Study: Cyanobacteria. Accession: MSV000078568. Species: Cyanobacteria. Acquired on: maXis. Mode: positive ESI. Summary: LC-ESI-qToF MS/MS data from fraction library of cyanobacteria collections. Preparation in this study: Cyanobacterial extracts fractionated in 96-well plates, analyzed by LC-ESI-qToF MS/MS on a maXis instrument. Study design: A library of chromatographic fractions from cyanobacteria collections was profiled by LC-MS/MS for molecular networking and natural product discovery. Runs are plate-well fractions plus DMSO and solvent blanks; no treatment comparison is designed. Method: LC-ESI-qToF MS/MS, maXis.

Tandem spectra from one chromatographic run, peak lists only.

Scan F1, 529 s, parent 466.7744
m/e abundance
106.945 272
140.123 267
207.212 267
208.218 295
214.252 318
227.221 261
242.282 301
243.086 261
253.216 414
265.968 261
293.218 238
341.248 289
394.181 250
397.296 301
401.192 250
434.861 250
464.302 999
464.529 244

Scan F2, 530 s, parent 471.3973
m/e abundance
117.060 39
184.890 34
228.988 29
271.214 39
290.703 39
293.198 27
335.215 45
335.272 29
341.245 47
385.223 27
386.258 27
401.176 31
433.667 34
469.154 999
469.254 28
469.292 35
469.340 34
469.546 47

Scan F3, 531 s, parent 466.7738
m/e abundance
95.091 440
116.052 390
155.144 474
207.209 669
224.843 423
242.281 533
243.940 356
275.213 466
288.157 432
336.257 364
341.240 872
342.248 390
352.190 356
388.208 483
401.261 584
425.223 381
463.783 398
464.304 999

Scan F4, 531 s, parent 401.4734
m/e abundance
335.257 27
341.246 999
342.248 283
343.251 28

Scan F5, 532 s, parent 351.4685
m/e abundance
97.109 162
100.075 282
107.081 156
109.064 175
163.144 178
193.175 172
270.285 169
282.321 181
293.283 316
294.293 362
302.260 328
303.265 999
303.303 165
304.263 242
333.163 205
334.280 202
349.185 545
349.277 410

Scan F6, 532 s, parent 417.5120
m/e abundance
105.069 408
107.968 383
177.113 374
193.112 358
289.876 350
296.207 391
303.230 316
303.261 366
319.231 441
335.218 358
335.255 641
336.259 633
337.259 500
339.201 474
351.299 308
373.274 999
374.294 291
415.248 591

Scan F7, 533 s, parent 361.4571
m/e abundance
85.004 352
105.070 474
130.131 424
153.015 374
195.127 496
223.128 402
226.948 359
303.229 575
304.234 359
317.218 338
319.223 359
321.203 611
334.258 338
336.119 338
339.218 999
341.300 345
359.219 474
359.252 942

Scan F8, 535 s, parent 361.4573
m/e abundance
93.072 440
112.873 298
158.962 671
171.115 343
177.162 343
179.046 305
206.168 417
223.125 388
231.209 320
247.198 328
293.207 619
301.148 328
303.234 678
339.218 328
341.319 410
343.184 328
359.216 343
359.255 999

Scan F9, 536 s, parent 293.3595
m/e abundance
48.040 161
90.977 196
98.092 164
113.092 142
128.108 171
142.122 234
149.020 161
149.132 291
160.131 999
161.134 228
217.196 149
223.093 142
226.975 152
233.292 193
235.116 161
273.213 228
276.161 133
291.151 174

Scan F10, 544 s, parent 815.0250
m/e abundance
111.082 401
143.074 379
145.022 408
151.074 379
177.089 503
200.955 387
201.087 387
277.144 999
289.143 824
313.217 387
355.107 387
377.192 787
415.190 474
417.328 416
441.219 408
445.216 554
455.281 620
477.253 481

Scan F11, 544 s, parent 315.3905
m/e abundance
112.125 284
135.841 329
141.094 322
147.117 303
155.103 297
181.100 367
189.166 586
190.161 329
207.177 999
208.175 522
226.197 496
235.200 284
238.218 329
257.227 277
272.269 574
297.151 342
313.209 625
313.309 297

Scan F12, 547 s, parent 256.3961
m/e abundance
154.017 999
167.147 779
173.134 779
175.827 719
196.175 779
204.185 839
213.187 759
223.135 719

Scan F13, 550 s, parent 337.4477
m/e abundance
99.081 166
111.122 182
139.108 148
151.103 145
171.129 133
184.894 130
205.164 170
213.038 139
233.186 166
274.210 136
276.243 299
277.250 999
278.252 191
305.188 136
315.392 145
317.211 133
319.269 133
321.271 130

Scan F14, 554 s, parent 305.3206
m/e abundance
149.021 345
191.177 405
212.245 413
220.979 362
238.899 310
256.894 353
261.143 336
270.177 456
275.114 413
283.218 405
286.219 336
287.233 362
299.872 413
303.112 405
303.137 327
303.197 999

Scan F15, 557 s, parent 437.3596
m/e abundance
95.084 101
108.085 107
121.102 107
122.099 101
135.118 99
161.963 124
182.945 162
184.938 214
240.090 107
275.095 103
277.178 999
277.230 105
295.161 113
327.215 145
345.262 105
354.154 124
363.083 126
435.225 189

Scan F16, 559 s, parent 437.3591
m/e abundance
104.039 356
111.092 457
165.126 380
181.113 410
182.939 310
195.172 317
242.957 310
246.186 380
276.152 317
277.178 999
278.173 464
301.217 372
313.307 333
329.131 372
351.158 341
369.231 418
371.164 325
419.316 341

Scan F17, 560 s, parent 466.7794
m/e abundance
107.086 568
165.121 580
226.949 641
231.116 777
249.921 629
260.074 654
275.204 814
279.196 740
323.285 592
349.274 592
400.997 654
442.194 580
463.779 666
464.289 987
464.771 728
464.880 568
465.185 999
465.256 876

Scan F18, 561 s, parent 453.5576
m/e abundance
109.096 560
147.048 586
184.896 693
187.110 826
256.164 760
278.075 586
279.088 653
280.146 520
321.244 999
382.292 546
389.298 600
393.214 826
395.307 600
413.259 613
444.761 640
447.072 533
447.699 546
451.274 813

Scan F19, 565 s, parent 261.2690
m/e abundance
122.022 903
130.068 942
149.132 903
179.107 730
259.111 768
259.170 999
259.291 845

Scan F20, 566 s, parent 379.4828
m/e abundance
102.067 820
158.961 678
173.075 731
192.228 731
199.172 731
203.017 660
208.123 660
213.156 999
295.207 874
301.213 731
312.103 767
319.265 695
353.235 963
365.325 624
377.262 714

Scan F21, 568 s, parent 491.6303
m/e abundance
149.057 660
155.035 423
223.098 483
226.954 601
235.133 457
249.107 999
250.117 449
271.977 457
281.208 432
293.167 347
341.225 406
356.913 601
357.278 457
393.276 372
425.140 406
444.244 449
451.315 415
459.344 390

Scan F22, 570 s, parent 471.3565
m/e abundance
116.051 691
116.081 77
117.053 93
128.139 105
158.036 79
172.115 999
210.073 112
215.246 77
233.002 77
268.024 210
269.035 77
270.018 154
285.027 87
288.034 89
432.215 86
451.315 91
469.156 136
469.291 210

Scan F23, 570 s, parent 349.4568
m/e abundance
132.074 648
140.066 666
151.114 912
213.016 947
218.173 859
289.106 947
293.200 631
301.305 912
307.223 736
309.017 824
311.305 701
325.654 894
329.233 719
347.214 631
347.296 999

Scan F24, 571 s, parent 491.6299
m/e abundance
107.083 719
149.091 649
197.127 754
227.121 859
240.156 929
249.115 999
267.143 736
288.933 771
311.171 736
325.170 684
383.158 789
453.334 999
453.795 754
458.367 841
474.370 789
488.373 736
489.129 649
489.204 701

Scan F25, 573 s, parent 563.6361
m/e abundance
145.105 649
181.128 480
223.175 430
226.950 739
294.941 470
349.265 400
362.924 999
377.243 500
384.300 560
412.454 529
428.321 520
430.913 450
459.259 440
495.992 520
497.318 510
498.894 420
529.331 579
561.407 760

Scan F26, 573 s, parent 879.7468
m/e abundance
116.052 29
128.142 21
172.114 113
173.114 20
174.107 26
226.950 64
268.023 43
286.035 41
288.031 57
288.927 22
395.155 32
471.103 999
472.106 222
473.101 503
474.104 168
475.101 92
476.099 26

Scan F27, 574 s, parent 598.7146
m/e abundance
153.096 495
280.195 486
321.247 413
325.365 403
371.212 495
398.878 413
418.248 468
487.346 449
530.443 532
564.344 477
578.310 440
587.397 422
595.380 843
595.907 999
596.386 660
596.421 422
596.638 422
596.915 679

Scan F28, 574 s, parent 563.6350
m/e abundance
94.037 415
149.063 408
167.177 331
226.951 541
238.109 366
281.243 338
291.196 570
351.239 373
362.919 696
362.957 471
430.913 999
431.921 338
459.316 352
498.833 373
558.336 331
560.863 338
561.311 352
561.392 338

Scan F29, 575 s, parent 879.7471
m/e abundance
116.052 80
129.994 56
135.004 38
150.133 38
172.114 126
172.146 43
208.090 39
226.952 71
229.033 36
268.020 79
269.099 37
286.038 67
469.938 40
471.106 999
472.106 337
473.102 497
474.104 257
475.099 74

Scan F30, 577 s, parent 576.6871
m/e abundance
139.077 340
156.098 360
199.119 387
207.097 367
235.136 333
263.151 632
293.202 346
380.289 435
437.887 340
459.340 516
507.151 408
522.840 387
525.422 353
543.339 333
552.663 326
566.388 958
573.906 571
574.411 999

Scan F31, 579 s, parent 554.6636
m/e abundance
144.077 376
158.965 393
229.112 376
293.219 529
337.138 401
337.255 393
380.273 418
391.111 376
417.243 401
426.242 435
449.698 350
538.007 427
543.378 999
544.374 367
551.350 367
551.909 410
552.367 367
552.531 367

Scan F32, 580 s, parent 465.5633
m/e abundance
121.118 324
144.074 427
151.113 338
155.071 331
190.092 331
211.059 324
214.262 406
242.287 386
330.912 365
391.323 613
405.297 999
406.292 455
407.300 517
426.237 324
429.381 324
463.190 344
463.294 510
463.773 338

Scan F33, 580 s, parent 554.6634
m/e abundance
121.103 331
133.832 676
134.106 421
177.107 413
226.961 338
232.127 428
288.151 368
417.135 353
482.280 368
489.441 376
497.324 346
543.378 338
543.884 999
544.875 346
551.355 473
551.826 361
551.888 796
552.393 721

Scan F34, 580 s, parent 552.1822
m/e abundance
91.885 488
125.047 488
133.085 726
164.921 692
214.964 613
254.061 477
338.168 533
358.766 635
395.719 647
413.260 556
417.241 635
463.260 590
465.326 533
481.280 874
486.123 477
543.878 794
550.420 511
550.615 999

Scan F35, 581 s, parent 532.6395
m/e abundance
120.985 530
128.151 450
154.971 500
270.988 620
308.330 500
331.259 550
334.774 490
415.264 480
482.310 510
499.847 520
511.946 639
521.366 750
522.402 650
529.884 999
530.312 510
530.397 590
530.873 629
530.917 610

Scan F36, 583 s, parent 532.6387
m/e abundance
111.120 376
144.072 471
166.088 583
203.109 408
210.114 583
232.136 448
320.141 503
336.257 448
367.204 415
421.249 376
463.290 440
521.374 655
521.872 408
522.376 399
529.878 999
530.372 663
530.441 464
530.881 871

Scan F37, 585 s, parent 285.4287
m/e abundance
103.075 493
109.099 366
121.107 387
129.120 324
135.117 394
145.096 366
149.128 373
163.150 415
177.169 310
185.189 345
187.168 415
201.182 999
207.177 302
209.184 310
229.241 352
237.223 310
247.179 443
283.280 345

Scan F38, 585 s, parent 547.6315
m/e abundance
153.090 635
158.962 648
173.083 635
192.113 688
237.057 675
254.137 864
292.232 635
293.280 594
298.165 729
305.138 635
360.207 594
379.278 864
421.237 810
440.358 594
467.337 621
468.354 999
544.378 810
545.411 999

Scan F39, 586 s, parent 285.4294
m/e abundance
97.100 444
107.091 600
109.103 466
111.117 577
121.096 477
123.116 999
131.107 544
135.117 577
139.112 488
149.132 544
167.147 566
173.153 466
178.167 999
182.161 821
188.170 455
189.171 544
265.251 500
283.291 455

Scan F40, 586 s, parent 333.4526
m/e abundance
119.084 736
159.112 613
265.955 666
275.190 613
295.245 999
331.215 684

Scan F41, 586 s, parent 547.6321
m/e abundance
123.085 593
131.162 582
186.050 571
218.102 604
235.129 889
249.138 560
272.211 725
275.170 614
317.213 560
319.221 867
334.235 582
352.220 604
468.358 999
477.323 582
487.329 593
487.391 560
545.388 757
545.506 549

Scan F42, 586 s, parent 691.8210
m/e abundance
184.888 43
307.205 65
325.213 999
325.305 44
326.218 182
343.223 518
344.223 198
371.219 552
372.220 145
373.237 71
385.089 44
413.073 44
548.474 49
558.260 60
643.530 62
651.492 62
657.914 50
666.474 56

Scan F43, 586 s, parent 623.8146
m/e abundance
197.228 489
223.110 500
294.174 705
349.247 509
365.295 617
377.309 588
391.273 656
419.303 627
444.366 500
459.336 539
475.342 999
477.345 607
493.360 500
531.410 676
532.406 695
556.367 509
620.433 676
621.459 578

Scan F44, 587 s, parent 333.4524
m/e abundance
121.096 479
129.991 459
161.098 430
237.167 440
240.275 529
247.179 559
267.101 389
267.270 389
269.137 440
272.878 400
288.853 459
290.971 430
293.290 809
295.895 519
312.968 470
331.106 389
331.143 440
331.222 999

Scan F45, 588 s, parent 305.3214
m/e abundance
195.099 562
214.243 687
220.999 718
244.135 655
285.280 999
289.141 687
303.103 827
303.191 983

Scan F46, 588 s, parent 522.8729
m/e abundance
126.097 822
193.040 693
193.087 806
247.129 693
258.100 709
260.240 693
270.275 709
301.147 725
319.176 822
364.216 741
373.251 758
423.468 693
471.703 854
507.418 693
507.983 886
518.330 693
520.262 693
520.588 999

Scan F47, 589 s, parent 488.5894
m/e abundance
111.111 480
133.088 431
196.121 500
232.127 431
265.968 656
287.139 529
321.252 480
345.276 460
419.189 490
429.335 460
477.346 431
485.285 999
485.320 500
485.374 431
485.784 402
486.262 451
486.341 431
486.588 519

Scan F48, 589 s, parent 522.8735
m/e abundance
218.108 648
268.303 648
270.272 554
293.212 567
295.167 783
311.036 715
311.303 581
330.170 783
330.264 702
451.829 770
465.390 567
488.324 662
488.842 756
489.352 729
504.689 594
519.813 999
520.587 581
521.296 608

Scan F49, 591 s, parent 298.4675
m/e abundance
109.101 253
109.971 393
111.116 656
112.086 342
129.088 314
129.991 275
151.115 460
169.125 286
179.062 264
189.160 679
207.171 999
208.180 387
225.181 264
229.244 253
257.249 382
269.301 292
279.168 275
283.168 281

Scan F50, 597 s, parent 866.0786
m/e abundance
59.905 682
151.039 716
206.992 666
218.088 649
226.949 999
268.961 932
317.892 649
371.264 999
383.173 682
431.289 716
466.539 849
475.085 799
483.304 749
491.201 749
570.219 749
599.106 666
634.052 782
861.671 999

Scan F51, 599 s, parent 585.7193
m/e abundance
275.196 337
334.212 194
347.220 333
418.305 324
419.308 156
457.326 233
458.338 999
459.340 384
461.319 163
497.359 199
498.362 269
499.341 324
500.344 189
539.369 526
567.396 479
568.410 225
582.399 222
582.900 298

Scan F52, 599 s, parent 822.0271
m/e abundance
129.068 302
158.965 302
177.151 288
226.955 999
270.986 359
313.277 296
328.908 338
398.877 296
432.149 359
442.128 296
466.264 324
474.341 310
578.257 338
587.127 408
733.383 310
786.548 317
818.195 296
818.516 338

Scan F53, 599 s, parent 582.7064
m/e abundance
149.056 200
275.199 532
276.201 191
333.203 292
347.220 420
417.300 451
457.326 245
458.333 285
459.296 245
460.314 220
473.330 193
497.373 175
499.339 999
500.338 175
539.369 990
540.374 388
567.401 409
580.437 292

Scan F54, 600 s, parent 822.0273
m/e abundance
193.927 861
265.955 982
281.929 775
289.136 793
297.161 724
317.141 861
345.134 724
373.250 879
387.141 775
405.305 724
414.999 724
450.209 758
455.281 775
466.157 913
515.896 965
713.675 741
753.509 758
819.531 999

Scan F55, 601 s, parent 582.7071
m/e abundance
149.075 147
179.068 137
226.954 257
243.940 132
257.198 145
275.201 147
287.164 150
347.219 254
457.331 153
458.334 247
459.308 801
460.310 224
469.334 132
499.340 999
500.341 399
529.429 180
539.364 796
567.406 175

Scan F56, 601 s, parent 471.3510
m/e abundance
116.052 336
172.113 999
226.955 251
265.961 340
271.025 289
286.034 225
303.290 196
335.048 221
395.160 221
400.225 225
401.823 191
403.208 191
431.314 191
452.233 196
463.056 191
469.289 459
469.332 259
469.388 221

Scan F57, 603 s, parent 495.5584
m/e abundance
151.039 146
156.138 149
175.057 134
213.107 144
226.951 999
291.204 157
294.935 159
319.131 144
335.339 128
357.148 169
360.249 134
362.923 434
413.289 134
414.268 216
418.417 146
455.116 249
493.342 193
493.559 144

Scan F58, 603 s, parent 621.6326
m/e abundance
150.127 703
151.130 163
253.162 151
289.179 204
321.240 159
447.218 170
459.217 173
460.215 293
461.229 159
462.235 192
473.234 215
561.239 187
561.283 999
562.286 395
578.275 137
594.277 151
619.434 265
619.504 251

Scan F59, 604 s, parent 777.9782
m/e abundance
200.948 688
242.154 851
251.115 635
270.979 796
279.205 688
305.178 810
306.172 581
307.158 608
362.930 810
372.914 621
381.278 567
385.239 635
393.298 945
413.256 999
423.216 716
479.449 635
483.933 621
734.282 608

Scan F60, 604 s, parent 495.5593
m/e abundance
133.088 179
140.143 220
217.196 204
226.952 526
242.285 163
264.162 179
271.173 220
294.950 171
362.924 232
413.267 232
434.323 228
461.264 200
463.287 237
463.780 351
492.551 282
493.306 171
493.668 224
495.564 999

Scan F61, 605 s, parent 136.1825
m/e abundance
91.052 115
92.048 105
106.065 312
107.067 202
108.079 142
116.009 123
120.078 210
121.088 999
122.095 113
134.093 113

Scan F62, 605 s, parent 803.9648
m/e abundance
161.132 26
189.012 43
200.938 24
227.955 34
231.135 26
266.960 23
269.133 25
273.155 23
301.142 109
302.145 37
329.240 25
406.242 25
413.266 999
414.270 322
415.272 112
506.199 24
733.522 26
801.531 30

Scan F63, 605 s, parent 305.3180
m/e abundance
212.246 999
303.136 693

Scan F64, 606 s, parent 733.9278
m/e abundance
174.955 530
176.036 703
226.952 999
266.970 666
321.237 555
343.222 530
392.861 518
413.274 555
530.338 604
530.893 530
550.367 543
635.396 543
665.434 518
671.429 543
685.123 543
729.429 592
730.497 752
731.502 814

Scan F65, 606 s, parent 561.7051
m/e abundance
149.055 550
165.114 477
179.068 431
180.041 431
220.141 504
222.132 522
249.127 596
263.137 449
271.134 477
275.200 999
288.923 413
334.210 513
418.301 834
429.288 449
489.910 449
529.312 431
543.396 999
559.337 449

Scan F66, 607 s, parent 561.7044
m/e abundance
150.066 383
222.094 398
233.157 368
240.073 436
249.167 398
275.197 669
278.160 548
317.237 353
347.221 503
361.240 383
418.304 999
419.310 383
420.313 361
428.238 361
447.325 413
448.299 353
450.294 421
558.838 361

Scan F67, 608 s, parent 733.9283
m/e abundance
129.990 557
151.044 581
221.155 592
226.953 999
278.197 639
308.922 615
345.249 651
362.925 860
378.081 615
391.876 581
430.922 546
447.905 534
463.901 802
491.382 546
531.883 569
595.993 592
698.519 534
730.811 557

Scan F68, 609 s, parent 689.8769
m/e abundance
147.039 597
150.130 597
158.967 666
226.945 694
235.166 708
311.153 722
317.212 638
329.241 749
379.928 916
389.174 611
418.935 638
528.369 694
566.889 624
643.540 999
685.971 624
686.549 624
687.459 736
687.546 652

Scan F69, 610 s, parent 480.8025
m/e abundance
210.993 777
222.111 792
242.272 904
243.146 824
256.290 634
257.297 761
280.301 666
321.257 666
341.205 634
345.241 650
435.298 666
441.295 745
444.310 872
464.384 666
464.539 808
478.260 697
478.443 745
479.247 999

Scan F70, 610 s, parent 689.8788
m/e abundance
194.126 367
195.112 427
221.122 452
289.178 999
291.159 401
298.920 367
321.282 470
341.224 384
342.088 401
490.235 384
506.315 401
604.145 427
667.768 410
686.383 376
686.455 384
687.433 879
687.467 384
688.115 376

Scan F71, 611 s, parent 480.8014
m/e abundance
151.982 428
228.096 342
241.091 542
242.279 335
256.312 400
257.071 328
321.253 350
324.112 371
324.249 342
375.930 371
404.128 335
413.147 350
413.268 464
439.317 300
441.298 999
463.331 342
477.296 335
478.165 371

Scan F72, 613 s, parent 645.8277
m/e abundance
172.119 241
226.950 311
301.816 281
320.864 251
321.240 401
325.055 251
333.274 999
336.262 336
363.175 251
372.949 306
373.218 236
390.140 236
401.926 256
414.196 246
471.101 256
643.393 296
643.447 477
643.483 291

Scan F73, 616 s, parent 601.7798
m/e abundance
130.157 416
150.127 401
226.952 590
239.204 371
254.290 393
324.104 378
343.255 393
362.922 393
362.955 431
422.329 393
428.228 469
469.921 409
473.114 500
598.399 999
598.906 727
599.344 484
599.421 780
599.473 477

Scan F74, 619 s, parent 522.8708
m/e abundance
122.095 621
177.114 572
187.147 658
206.091 585
217.108 585
221.142 670
254.150 658
269.201 646
270.323 816
270.975 646
302.255 597
352.894 634
475.320 804
482.364 609
488.316 719
520.336 938
520.577 999
521.172 609
